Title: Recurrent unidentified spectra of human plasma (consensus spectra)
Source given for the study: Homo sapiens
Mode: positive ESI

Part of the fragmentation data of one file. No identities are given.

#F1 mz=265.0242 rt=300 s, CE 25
265.024 40; 255.040 1000; 241.918 66; 241.876 76; 237.908 138; 237.029 96; 226.893 89; 219.018 46; 208.883 45; 182.902 50; 175.907 43; 169.932 184; 135.002 79; 120.980 69; 102.969 112; 95.085 43; 84.959 398; 58.064 77

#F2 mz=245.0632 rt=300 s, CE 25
245.063 1000; 241.002 16; 228.123 27; 221.033 30; 220.049 17; 203.052 25; 203.023 57; 199.087 18; 187.058 63; 185.012 16; 181.072 16; 163.003 25; 162.991 22; 86.096 113; 84.960 37; 84.081 21; 70.065 18; 56.965 37

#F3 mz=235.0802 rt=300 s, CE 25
235.080 876; 216.123 102; 212.034 102; 207.054 386; 207.031 170; 201.018 88; 189.043 225; 189.007 165; 186.128 263; 181.072 87; 179.107 132; 174.013 89; 163.028 206; 117.998 108; 86.096 1000; 84.960 165; 57.070 143; 56.965 152

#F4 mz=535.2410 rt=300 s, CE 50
253.092 91; 225.097 70; 223.107 217; 178.085 72; 136.074 176; 129.101 483; 127.048 62; 117.064 61; 110.070 1000; 104.051 71; 102.053 373; 99.053 72; 88.037 61; 84.079 515; 84.043 313; 80.946 88; 60.043 195; 56.048 82

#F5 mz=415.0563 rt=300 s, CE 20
415.056 1000; 392.980 7; 372.050 7; 360.974 6; 313.023 27; 302.144 12; 301.141 5; 295.012 49; 294.004 8; 271.154 11; 254.010 10; 235.080 5; 181.072 16; 156.077 9; 138.066 24; 112.087 5; 110.071 17

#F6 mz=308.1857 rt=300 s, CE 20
308.185 1000; 285.040 21; 273.050 25; 267.057 33; 262.004 9; 255.040 19; 254.009 8; 251.983 18; 233.973 14; 221.913 12; 220.906 10; 203.903 9; 181.072 9; 177.007 15; 176.043 16; 158.996 15; 135.003 50; 86.096 10

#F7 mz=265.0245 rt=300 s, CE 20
265.024 136; 259.929 30; 256.044 34; 255.040 1000; 247.242 31; 241.918 115; 241.876 61; 237.908 126; 237.029 78; 219.018 38; 218.912 35; 182.902 29; 169.932 68; 135.002 64; 120.980 56; 102.970 97; 84.959 295; 58.064 53

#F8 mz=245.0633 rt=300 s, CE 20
245.063 1000; 241.002 15; 228.123 12; 221.915 7; 221.033 22; 220.049 10; 203.904 7; 203.053 28; 203.023 28; 202.039 7; 187.058 20; 181.072 8; 163.003 17; 162.992 9; 162.008 8; 86.097 44; 84.960 8; 56.965 7

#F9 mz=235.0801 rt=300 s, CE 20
235.080 1000; 230.045 16; 216.123 17; 212.034 74; 211.050 16; 207.054 116; 207.031 52; 201.018 23; 200.034 20; 189.043 54; 189.007 25; 186.128 47; 181.072 27; 163.028 23; 117.998 19; 99.987 15; 86.097 273; 56.965 20

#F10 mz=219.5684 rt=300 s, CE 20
211.055 62; 202.039 24; 193.073 439; 184.068 1000; 177.967 24; 176.071 20; 175.062 160; 171.060 48; 170.071 113; 161.065 31; 156.037 22; 84.044 56; 72.081 25

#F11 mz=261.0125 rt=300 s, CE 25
255.040 73; 181.072 194; 80.948 1000

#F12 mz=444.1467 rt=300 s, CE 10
444.147 1000; 203.103 20

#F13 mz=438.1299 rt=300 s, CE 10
438.130 1000; 395.143 28; 394.140 374

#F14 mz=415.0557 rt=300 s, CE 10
415.056 1000; 397.295 5; 355.034 13; 351.022 5; 295.012 13

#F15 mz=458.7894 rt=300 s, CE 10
458.958 16; 458.789 1000; 458.627 28; 458.298 97

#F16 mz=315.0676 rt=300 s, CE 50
273.051 333; 269.017 98; 261.057 408; 259.062 107; 255.040 412; 237.029 105; 181.072 79; 135.003 1000; 109.064 87; 91.054 54; 85.028 377; 84.960 128; 84.080 83; 81.070 104; 70.065 76; 62.981 321; 56.965 367; 55.934 65

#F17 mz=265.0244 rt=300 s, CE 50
255.040 266; 237.029 150; 212.034 104; 185.023 36; 176.023 38; 166.029 38; 158.012 94; 140.002 68; 134.996 68; 120.981 62; 116.986 102; 116.002 50; 102.970 133; 98.975 108; 97.991 72; 84.960 547; 56.965 1000; 55.934 34

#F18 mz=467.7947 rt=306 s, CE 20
467.795 1000; 458.790 11; 433.266 12; 382.751 7; 382.250 24; 373.737 6; 360.729 6; 343.205 5; 342.202 43; 336.718 10; 307.206 8; 306.202 66; 263.160 20; 216.143 15; 215.139 169; 197.128 12; 172.097 35; 154.086 18

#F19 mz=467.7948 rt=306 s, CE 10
467.795 1000

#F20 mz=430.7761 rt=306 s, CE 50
215.139 78; 214.155 35; 198.132 20; 197.128 228; 196.145 115; 194.925 33; 184.121 30; 172.097 151; 171.113 83; 155.089 70; 154.086 1000; 153.102 56; 126.091 35; 118.086 49; 110.096 58; 110.060 31; 82.065 26

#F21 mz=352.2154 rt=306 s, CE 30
289.196 33; 288.684 34; 288.192 317; 270.181 168; 263.160 132; 245.150 245; 230.144 33; 228.123 76; 227.139 33; 221.139 66; 198.132 37; 197.128 418; 173.100 69; 172.097 1000; 155.089 49; 154.086 693; 118.086 129; 110.096 31

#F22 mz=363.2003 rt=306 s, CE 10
363.229 27; 363.201 1000; 362.899 12

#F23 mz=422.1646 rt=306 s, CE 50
334.156 93; 333.153 1000; 308.121 169; 307.137 151; 289.126 156; 262.116 644; 209.053 492; 191.042 178; 190.058 94; 155.042 593; 154.085 69; 138.015 147; 110.070 145; 84.959 79; 80.947 83; 72.080 87; 70.064 123; 56.964 81

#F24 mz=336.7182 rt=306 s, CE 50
313.224 39; 240.171 52; 215.139 30; 197.128 259; 196.145 53; 172.097 138; 170.123 49; 155.089 69; 154.086 1000; 153.102 50; 126.091 70; 118.086 24; 110.096 87; 110.060 67; 100.076 114; 82.065 74; 62.060 31; 55.054 24

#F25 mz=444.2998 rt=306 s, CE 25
444.300 520; 435.796 295; 435.295 759; 414.275 134; 413.773 381; 358.755 115; 350.743 312; 350.242 1000; 333.250 111; 328.720 93; 265.189 175; 232.165 128; 215.139 293; 214.155 68; 172.097 899; 171.113 397; 154.086 447; 102.091 356

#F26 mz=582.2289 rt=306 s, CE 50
253.093 80; 245.077 117; 225.098 79; 217.082 210; 199.071 74; 187.071 92; 181.061 90; 175.090 195; 159.076 69; 141.066 103; 130.068 293; 110.071 1000; 104.052 499; 102.055 232; 88.039 60; 84.044 167; 61.010 229; 56.049 467

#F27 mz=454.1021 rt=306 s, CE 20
454.102 36; 428.123 29; 413.266 283; 411.115 114; 410.112 1000; 357.085 32; 339.074 35; 261.072 23; 260.069 472; 242.059 319

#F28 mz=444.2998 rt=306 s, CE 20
444.300 1000; 436.298 35; 435.796 177; 435.295 428; 414.275 80; 413.773 212; 358.755 37; 350.743 51; 350.242 169; 333.250 22; 328.720 19; 265.189 18; 232.166 38; 215.139 51; 172.097 196; 171.113 64; 154.086 44; 102.091 54

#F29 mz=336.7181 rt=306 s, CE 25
336.718 219; 328.215 114; 327.713 405; 313.223 55; 306.191 53; 290.694 62; 287.208 109; 264.181 234; 255.176 55; 243.162 219; 215.139 245; 197.128 177; 173.100 66; 172.097 1000; 170.123 291; 155.090 58; 154.086 771; 62.060 70

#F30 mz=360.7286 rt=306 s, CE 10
360.729 1000; 352.225 23; 351.724 67; 344.139 8; 330.202 18; 172.097 12

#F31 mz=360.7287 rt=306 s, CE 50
214.155 56; 197.128 139; 196.145 234; 184.121 137; 172.097 61; 171.113 91; 166.107 165; 155.089 73; 154.086 1000; 153.102 110; 148.097 36; 144.102 41; 126.091 53; 110.096 46; 110.060 54; 104.071 26; 99.068 31; 82.065 62

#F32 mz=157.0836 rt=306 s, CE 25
157.083 219; 134.012 91; 133.975 256; 131.974 69; 125.002 50; 116.972 39; 116.002 94; 115.964 399; 112.976 90; 97.991 100; 97.007 38; 92.948 116; 90.948 40; 74.938 363; 72.937 122; 56.965 1000; 55.934 37; 53.939 104

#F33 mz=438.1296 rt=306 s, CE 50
244.097 790; 243.029 311; 242.044 121; 226.086 1000; 225.018 250; 224.034 127; 208.076 184; 203.070 144; 187.075 182; 185.059 194; 173.023 224; 169.065 178; 155.012 497; 145.028 117; 137.002 112; 134.012 124; 116.002 231; 97.991 103

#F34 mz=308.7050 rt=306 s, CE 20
308.705 338; 300.202 180; 299.700 740; 290.695 77; 278.179 529; 269.173 336; 257.197 109; 232.166 62; 215.149 370; 214.155 183; 206.143 168; 197.129 96; 184.121 476; 173.100 64; 172.097 1000; 171.113 96; 154.086 734; 62.060 113

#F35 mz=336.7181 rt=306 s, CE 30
330.250 30; 327.713 79; 313.223 116; 288.192 30; 287.208 129; 269.197 42; 264.181 116; 255.176 50; 243.162 97; 215.139 180; 197.128 256; 179.128 58; 173.100 50; 172.097 718; 170.123 436; 155.089 74; 154.086 1000; 62.060 64

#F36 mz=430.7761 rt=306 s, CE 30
430.776 157; 384.261 130; 367.233 181; 345.231 107; 336.718 105; 306.203 169; 299.700 202; 278.179 109; 269.173 76; 263.160 222; 216.143 77; 215.139 886; 214.155 62; 197.128 261; 173.100 67; 172.097 1000; 171.113 70; 154.086 774

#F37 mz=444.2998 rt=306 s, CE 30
435.295 203; 413.773 106; 385.244 89; 350.743 280; 350.242 927; 333.250 145; 315.239 88; 265.189 277; 256.184 172; 232.166 101; 215.139 459; 214.155 102; 197.128 129; 172.097 919; 171.113 465; 154.086 1000; 102.091 696; 58.065 105

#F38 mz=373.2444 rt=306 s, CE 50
217.155 33; 214.155 45; 197.128 152; 196.145 177; 194.134 58; 191.139 64; 184.121 75; 172.097 87; 171.113 103; 155.089 81; 154.086 1000; 153.102 103; 144.102 39; 126.091 57; 118.086 37; 110.096 54; 110.060 54; 82.065 53

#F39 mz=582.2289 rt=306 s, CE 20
582.229 239; 447.154 76; 419.159 37; 387.151 35; 318.111 240; 316.114 100; 245.077 119; 207.097 56; 204.088 56; 203.085 799; 176.093 52; 175.090 1000; 158.063 60; 130.068 165; 105.056 32; 104.052 863; 61.010 37; 56.049 331

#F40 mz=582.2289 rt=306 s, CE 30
344.156 87; 318.112 156; 316.113 210; 245.077 349; 217.082 221; 207.097 83; 203.085 321; 199.071 58; 189.087 86; 187.071 165; 175.090 891; 158.063 67; 130.068 421; 110.071 413; 104.052 1000; 102.055 102; 61.010 107; 56.049 522

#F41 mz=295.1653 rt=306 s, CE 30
295.165 1000; 162.110 12; 161.107 259

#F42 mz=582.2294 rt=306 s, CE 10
582.229 1000; 252.001 5; 244.766 6; 203.085 50; 195.987 5; 175.089 6; 104.052 5

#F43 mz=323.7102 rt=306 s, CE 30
305.218 43; 305.197 44; 269.173 60; 230.154 76; 221.139 96; 214.155 54; 197.128 56; 196.145 276; 195.160 81; 184.121 764; 172.097 256; 171.113 469; 155.089 62; 154.086 1000; 153.102 316; 152.118 48; 144.102 28; 92.071 65

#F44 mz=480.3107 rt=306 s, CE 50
270.182 37; 215.139 128; 214.155 29; 198.132 24; 197.128 265; 196.145 82; 172.097 188; 171.113 74; 155.089 86; 154.086 1000; 153.102 51; 126.091 37; 118.086 30; 110.096 65; 110.060 28; 100.076 35; 82.065 25

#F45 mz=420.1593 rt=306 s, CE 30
420.159 227; 314.084 618; 299.139 638; 298.131 102; 296.073 145; 282.112 316; 272.128 160; 268.079 135; 266.117 93; 255.067 89; 254.117 101; 254.063 1000; 238.122 83; 212.107 121; 149.023 170; 132.011 953; 85.101 88; 71.085 153

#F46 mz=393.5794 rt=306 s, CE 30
379.255 157; 373.737 70; 342.202 181; 331.234 54; 324.192 65; 288.192 509; 270.181 134; 263.160 175; 243.162 151; 230.144 119; 221.139 67; 197.128 412; 173.100 74; 172.097 1000; 171.113 130; 155.089 72; 154.086 976; 118.086 61

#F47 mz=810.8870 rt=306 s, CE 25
810.887 1000; 806.881 25; 806.633 32; 806.386 32; 748.865 36; 748.612 75; 748.364 79; 748.112 42; 629.334 37; 629.000 36; 510.236 37; 379.196 32; 223.105 57; 184.070 41; 135.000 73; 129.100 214; 82.942 27; 80.945 102

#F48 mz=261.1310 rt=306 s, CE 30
261.131 1000; 255.919 19; 237.908 69; 220.906 9; 193.918 27; 192.016 10; 191.059 22; 175.908 30; 165.923 9; 165.043 10; 147.033 10; 120.980 8; 120.080 8; 102.970 13; 86.096 14; 84.959 45; 80.947 10; 56.964 16

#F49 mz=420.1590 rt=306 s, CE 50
299.138 74; 271.143 140; 268.078 169; 256.078 71; 255.066 95; 254.063 1000; 253.133 48; 239.117 183; 236.106 98; 227.117 59; 226.068 52; 224.106 149; 212.106 130; 211.122 64; 210.127 47; 149.022 117; 132.010 192; 86.005 221

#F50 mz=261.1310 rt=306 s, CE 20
261.131 1000; 255.919 21; 237.908 69; 220.906 7; 219.898 6; 219.054 14; 192.016 6; 191.059 8; 84.959 7; 80.947 5

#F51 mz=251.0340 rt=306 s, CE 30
226.954 232; 223.012 244; 208.944 105; 205.038 99; 205.002 829; 203.938 333; 187.028 127; 186.991 499; 185.928 83; 179.022 266; 176.938 92; 161.012 1000; 143.001 218; 131.974 130; 113.963 172; 97.991 82; 84.959 234; 56.964 762

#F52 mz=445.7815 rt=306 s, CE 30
445.781 183; 433.265 185; 400.250 160; 373.245 74; 367.234 198; 351.723 104; 343.205 102; 342.202 758; 324.192 103; 288.192 130; 245.149 73; 215.139 134; 197.128 127; 189.123 86; 172.097 487; 171.113 221; 155.090 73; 154.086 1000

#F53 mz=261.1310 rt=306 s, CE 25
261.131 1000; 255.919 15; 237.908 52; 220.906 5; 219.054 8; 217.065 5; 192.017 8; 191.059 16; 175.908 6; 120.081 6; 86.096 6; 84.960 16; 80.948 11; 56.965 6

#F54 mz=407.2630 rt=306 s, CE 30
398.258 70; 390.144 92; 384.260 79; 334.726 100; 327.112 70; 325.721 208; 313.205 87; 269.173 93; 242.150 139; 215.139 172; 214.155 80; 203.081 136; 197.128 199; 196.144 82; 189.123 71; 172.097 808; 171.113 284; 154.086 1000

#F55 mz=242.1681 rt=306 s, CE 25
242.168 1000; 240.171 103; 233.163 278; 219.967 63; 201.956 50; 197.128 323; 184.121 36; 179.138 99; 172.097 115; 170.123 334; 157.115 50; 155.090 54; 154.086 795; 122.019 41; 110.096 36; 100.076 78; 95.086 41; 81.070 39

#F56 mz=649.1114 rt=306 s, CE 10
649.111 1000; 645.709 8

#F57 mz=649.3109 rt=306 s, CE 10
649.311 1000; 645.903 11; 645.709 19; 80.945 11

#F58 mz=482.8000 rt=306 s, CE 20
482.800 1000; 474.296 16; 473.794 35; 453.292 62; 418.775 10; 410.263 22; 400.751 16; 400.250 68; 389.244 13; 388.741 39; 362.228 48; 359.229 12; 304.857 12; 215.139 21; 172.097 79; 171.113 40; 166.107 80; 154.086 18

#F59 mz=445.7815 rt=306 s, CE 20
445.781 1000; 436.776 34; 427.302 48; 400.250 17; 379.255 49; 373.244 32; 360.734 20; 360.237 45; 351.723 36; 314.705 20; 288.192 59; 263.160 48; 262.176 49; 215.139 24; 172.097 96; 171.113 102; 154.086 22; 147.076 16

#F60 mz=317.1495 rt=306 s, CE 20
317.149 1000; 299.139 26; 294.965 24; 294.028 13; 280.962 21; 276.954 40; 267.002 9; 248.992 9; 238.951 8; 214.962 10; 204.933 9; 201.123 19; 189.123 8; 173.081 8; 169.058 15; 155.070 35; 136.048 7; 85.028 9

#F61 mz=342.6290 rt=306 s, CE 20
334.126 456; 325.214 74; 325.110 189; 307.111 202; 302.144 124; 301.141 1000; 298.105 382; 278.108 316; 197.128 54; 189.016 48; 174.110 48; 173.107 372; 172.096 65; 116.071 95; 110.071 66; 102.055 112; 86.096 81; 84.045 98

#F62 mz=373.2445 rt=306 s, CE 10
373.245 1000; 364.741 17; 364.239 53; 350.931 7; 342.718 12; 332.920 23; 172.097 6

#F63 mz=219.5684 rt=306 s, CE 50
209.060 151; 197.023 168; 196.039 140; 185.060 105; 158.012 487; 146.060 104; 140.002 585; 129.102 129; 128.002 128; 105.070 180; 93.070 165; 91.054 146; 84.044 877; 81.070 114; 79.054 178; 72.081 618; 56.965 1000; 55.054 303

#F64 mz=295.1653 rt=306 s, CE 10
295.165 1000; 272.044 6; 271.847 6

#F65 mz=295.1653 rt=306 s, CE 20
295.165 1000; 272.044 6; 161.107 10

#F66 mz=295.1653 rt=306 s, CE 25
295.165 1000; 161.107 60

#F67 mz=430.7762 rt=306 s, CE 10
430.776 1000; 350.931 23; 332.920 27

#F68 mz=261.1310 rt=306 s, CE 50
210.921 81; 193.918 73; 192.911 82; 183.934 149; 175.908 85; 165.923 446; 147.913 266; 129.902 266; 121.017 184; 120.980 164; 111.891 174; 103.006 108; 102.970 288; 91.054 72; 90.947 88; 84.959 1000; 56.964 991; 55.934 176

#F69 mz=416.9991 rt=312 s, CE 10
417.400 604; 417.366 6; 417.335 36; 417.199 1000; 416.999 807; 416.323 9; 416.275 48

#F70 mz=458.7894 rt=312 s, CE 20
458.789 1000; 449.784 42; 428.263 13; 415.255 12; 385.245 12; 373.246 11; 364.731 14; 342.202 21; 336.718 20; 306.203 44; 288.192 15; 245.150 34; 216.143 14; 215.139 182; 197.128 16; 172.097 65; 171.113 12; 154.086 30

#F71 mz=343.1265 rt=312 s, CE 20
343.126 1000; 338.991 12; 327.113 17; 320.980 19; 320.005 9; 314.909 12; 307.105 10; 302.144 8; 301.995 11; 301.141 31; 271.123 18; 253.095 47; 220.081 12; 195.089 13; 181.074 25; 143.031 11; 110.071 15; 80.948 8

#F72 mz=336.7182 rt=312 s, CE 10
336.718 1000; 328.215 20; 327.713 63; 306.693 6; 306.191 23; 215.139 36; 172.097 21

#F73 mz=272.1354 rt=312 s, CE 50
166.098 302; 123.092 118; 115.076 185; 110.035 512; 98.035 212; 97.065 126; 96.081 201; 86.097 87; 84.081 57; 84.056 65; 74.024 108; 73.065 167; 71.024 114; 69.070 1000; 61.040 728; 57.070 81; 56.965 65; 55.055 65

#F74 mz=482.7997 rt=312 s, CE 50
366.250 25; 288.192 23; 270.181 30; 214.155 31; 197.128 272; 196.144 100; 184.121 22; 172.097 243; 171.113 106; 166.107 130; 155.089 75; 154.086 1000; 153.102 59; 148.097 22; 126.091 28; 118.086 44; 110.096 58; 110.060 25
